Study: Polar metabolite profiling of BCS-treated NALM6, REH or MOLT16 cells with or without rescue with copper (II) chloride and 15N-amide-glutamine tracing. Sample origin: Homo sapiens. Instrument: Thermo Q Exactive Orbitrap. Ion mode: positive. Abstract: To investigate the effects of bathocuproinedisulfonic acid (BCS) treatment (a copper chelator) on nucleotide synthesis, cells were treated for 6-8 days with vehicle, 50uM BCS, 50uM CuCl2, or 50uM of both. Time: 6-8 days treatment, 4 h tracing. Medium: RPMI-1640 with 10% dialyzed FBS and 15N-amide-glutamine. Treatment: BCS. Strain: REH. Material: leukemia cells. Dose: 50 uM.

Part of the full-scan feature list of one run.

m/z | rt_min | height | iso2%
184.108 | 3.14 | 2.7e5 | -
212.114 | 3.14 | 1.6e5 | -
139.062 | 3.14 | 1.3e5 | -
227.114 | 3.14 | 1.3e5 | -
219.135 | 3.14 | 1.2e5 | -
284.294 | 3.14 | 1.0e5 | -
159.077 | 3.17 | 8.4e5 | -
445.108 | 3.17 | 8.0e5 | -
130.086 | 3.17 | 2.8e5 | -
236.114 | 3.17 | 1.7e5 | -
146.093 | 3.17 | 1.6e5 | -
239.102 | 3.17 | 1.5e5 | -
140.071 | 3.17 | 1.4e5 | -
253.081 | 3.17 | 1.1e5 | -
216.124 | 3.17 | 9.6e4 | -
196.108 | 3.19 | 2.7e5 | -
257.113 | 3.19 | 1.3e5 | -
166.105 | 3.19 | 1.2e5 | -
170.093 | 3.22 | 5.1e5 | -
126.055 | 3.22 | 4.4e5 | -
116.082 | 3.22 | 2.4e5 | -
297.107 | 3.22 | 2.3e5 | -
266.113 | 3.22 | 2.2e5 | -
147.077 | 3.22 | 1.9e5 | -
224.114 | 3.22 | 1.8e5 | -
211.119 | 3.22 | 1.7e5 | -
227.103 | 3.22 | 1.7e5 | -
194.093 | 3.22 | 1.7e5 | -
226.130 | 3.22 | 1.3e5 | -
248.113 | 3.22 | 1.0e5 | -
234.098 | 3.22 | 1.0e5 | -
228.098 | 3.22 | 9.8e4 | -
498.880 | 3.24 | 2.5e5 | -
547.060 | 3.24 | 1.9e5 | -
180.077 | 3.24 | 1.5e5 | -
218.103 | 3.24 | 1.5e5 | -
303.070 | 3.24 | 1.4e5 | -
128.144 | 3.24 | 1.1e5 | -
211.083 | 3.24 | 9.4e4 | -
212.103 | 3.27 | 1.8e5 | -
446.111 | 3.27 | 1.8e5 | -
443.092 | 3.27 | 1.6e5 | -
327.117 | 3.27 | 1.4e5 | -
216.087 | 3.27 | 1.3e5 | -
483.908 | 3.27 | 1.1e5 | -
312.114 | 3.27 | 1.1e5 | -
484.901 | 3.27 | 1.0e5 | -
243.112 | 3.29 | 1.9e5 | -
626.010 | 3.29 | 1.3e5 | -
329.097 | 3.31 | 3.2e5 | -
139.087 | 3.34 | 5.1e5 | -
244.081 | 3.34 | 1.2e5 | -
167.154 | 3.34 | 1.1e5 | -
207.074 | 3.36 | 5.7e5 | -
182.093 | 3.36 | 3.2e5 | -
75.055 | 3.36 | 2.1e5 | -
84.044 | 3.36 | 2.0e5 | -
100.087 | 3.36 | 2.0e5 | -
311.086 | 3.36 | 1.4e5 | -
211.089 | 3.36 | 1.4e5 | -
250.129 | 3.36 | 1.1e5 | -
160.072 | 3.36 | 1.1e5 | -
233.151 | 3.36 | 1.0e5 | -
167.074 | 3.36 | 9.3e4 | -
479.944 | 3.39 | 7.7e5 | -
594.041 | 3.39 | 6.7e5 | -
186.089 | 3.39 | 3.2e5 | -
206.066 | 3.39 | 2.4e5 | -
222.098 | 3.39 | 2.0e5 | -
721.503 | 3.39 | 1.7e5 | -
179.129 | 3.39 | 1.6e5 | -
277.218 | 3.39 | 1.5e5 | -
289.065 | 3.39 | 1.4e5 | -
768.981 | 3.39 | 1.4e5 | -
121.040 | 3.39 | 1.4e5 | -
269.112 | 3.39 | 1.3e5 | -
123.075 | 3.39 | 1.2e5 | -
150.027 | 3.39 | 1.2e5 | -
198.088 | 3.39 | 1.1e5 | -
306.081 | 3.41 | 9.8e5 | -
482.905 | 3.41 | 5.9e5 | -
142.050 | 3.41 | 3.8e5 | -
165.066 | 3.41 | 3.7e5 | -
910.847 | 3.41 | 3.6e5 | -
200.103 | 3.41 | 2.1e5 | -
86.084 | 3.41 | 1.9e5 | -
127.106 | 3.41 | 1.3e5 | -
177.077 | 3.41 | 1.3e5 | -
373.123 | 3.44 | 9.6e5 | -
288.070 | 3.44 | 8.8e5 | -
260.076 | 3.44 | 1.4e5 | -
181.072 | 3.44 | 1.4e5 | -
371.107 | 3.44 | 1.3e5 | -
152.071 | 3.46 | 3.4e5 | -
100.039 | 3.46 | 2.2e5 | -
595.045 | 3.46 | 2.1e5 | -
101.035 | 3.46 | 1.8e5 | -
193.078 | 3.46 | 1.8e5 | -
912.844 | 3.46 | 1.7e5 | -
523.956 | 3.46 | 1.5e5 | -
144.066 | 3.49 | 2.5e5 | -
124.040 | 3.49 | 2.4e5 | -
461.358 | 3.49 | 2.0e5 | -
150.066 | 3.49 | 2.0e5 | -
196.080 | 3.49 | 1.8e5 | -
169.061 | 3.49 | 1.6e5 | -
906.893 | 3.49 | 1.5e5 | -
259.129 | 3.49 | 1.4e5 | -
207.088 | 3.49 | 1.3e5 | -
599.057 | 3.49 | 1.1e5 | -
502.244 | 3.49 | 1.1e5 | -
178.159 | 3.49 | 1.0e5 | -
468.903 | 3.51 | 3.0e5 | -
235.007 | 3.51 | 2.9e5 | -
150.055 | 3.51 | 2.7e5 | -
323.103 | 3.51 | 1.4e5 | -
114.068 | 3.51 | 1.1e5 | -
382.069 | 3.53 | 1.5e5 | -
911.849 | 3.53 | 1.3e5 | -
352.320 | 3.53 | 1.0e5 | -
202.071 | 3.56 | 3.3e5 | -
894.848 | 3.56 | 2.3e5 | -
316.065 | 3.56 | 1.9e5 | -
311.170 | 3.56 | 1.7e5 | -
276.195 | 3.56 | 1.1e5 | -
131.034 | 3.58 | 8.9e5 | -
127.087 | 3.58 | 8.7e5 | -
316.040 | 3.58 | 7.6e5 | -
474.009 | 3.58 | 4.6e5 | -
300.118 | 3.58 | 4.3e5 | -
667.009 | 3.58 | 3.7e5 | -
124.091 | 3.58 | 3.6e5 | -
269.046 | 3.58 | 3.5e5 | -
124.083 | 3.58 | 3.5e5 | -
905.891 | 3.58 | 3.3e5 | -
532.016 | 3.58 | 1.7e5 | -
223.119 | 3.58 | 1.5e5 | -
164.056 | 3.58 | 1.5e5 | -
216.087 | 3.58 | 1.3e5 | -
235.069 | 3.58 | 1.2e5 | -
284.123 | 3.58 | 1.2e5 | -
548.012 | 3.58 | 1.0e5 | -
279.058 | 3.61 | 7.8e5 | -
124.093 | 3.61 | 1.9e5 | -
200.184 | 3.61 | 1.1e5 | -
186.076 | 3.63 | 5.6e5 | -
229.064 | 3.63 | 2.2e5 | -
685.015 | 3.63 | 2.0e5 | -
184.061 | 3.63 | 1.5e5 | -
206.140 | 3.63 | 1.4e5 | -
173.092 | 3.63 | 1.3e5 | -
484.901 | 3.63 | 1.1e5 | -
153.066 | 3.66 | 3.4e5 | -
341.096 | 3.66 | 3.0e5 | -
199.984 | 3.66 | 2.9e5 | -
199.027 | 3.66 | 2.6e5 | -
234.134 | 3.66 | 2.5e5 | -
721.590 | 3.66 | 1.1e5 | -
203.104 | 3.66 | 1.0e5 | -
243.097 | 3.68 | 9.0e5 | -
214.090 | 3.68 | 2.9e5 | -
260.112 | 3.68 | 2.0e5 | -
217.119 | 3.68 | 1.5e5 | -
272.087 | 3.68 | 1.4e5 | -
130.061 | 3.68 | 1.4e5 | -
244.081 | 3.68 | 1.3e5 | -
846.898 | 3.70 | 6.1e5 | 34
174.076 | 3.70 | 5.3e5 | -
262.091 | 3.70 | 2.0e5 | -
257.090 | 3.70 | 1.9e5 | -
480.948 | 3.70 | 1.9e5 | -
360.111 | 3.73 | 1.8e5 | -
522.028 | 3.73 | 1.8e5 | -
107.060 | 3.73 | 1.5e5 | -
198.149 | 3.73 | 9.7e4 | -
246.060 | 3.75 | 1.9e5 | -
177.077 | 3.75 | 1.4e5 | -
396.960 | 3.75 | 1.3e5 | -
446.226 | 3.75 | 1.2e5 | -
369.002 | 3.78 | 2.7e5 | -
254.095 | 3.78 | 1.9e5 | -
255.097 | 3.78 | 1.8e5 | -
445.935 | 3.78 | 1.5e5 | -
160.061 | 3.78 | 1.2e5 | -
181.072 | 3.80 | 9.3e4 | -
200.092 | 3.82 | 1.4e5 | -
230.066 | 3.85 | 3.9e5 | -
258.073 | 3.85 | 3.2e5 | -
252.107 | 3.85 | 3.1e5 | -
210.099 | 3.85 | 1.2e5 | -
218.103 | 3.85 | 1.2e5 | -
214.119 | 3.85 | 1.1e5 | -
245.193 | 3.85 | 9.7e4 | -
769.549 | 3.85 | 8.4e4 | -
342.026 | 3.87 | 7.3e5 | -
324.016 | 3.87 | 5.6e5 | -
359.053 | 3.87 | 5.4e5 | -
196.043 | 3.87 | 1.4e5 | -
257.058 | 3.87 | 1.4e5 | -
336.108 | 3.87 | 1.3e5 | -
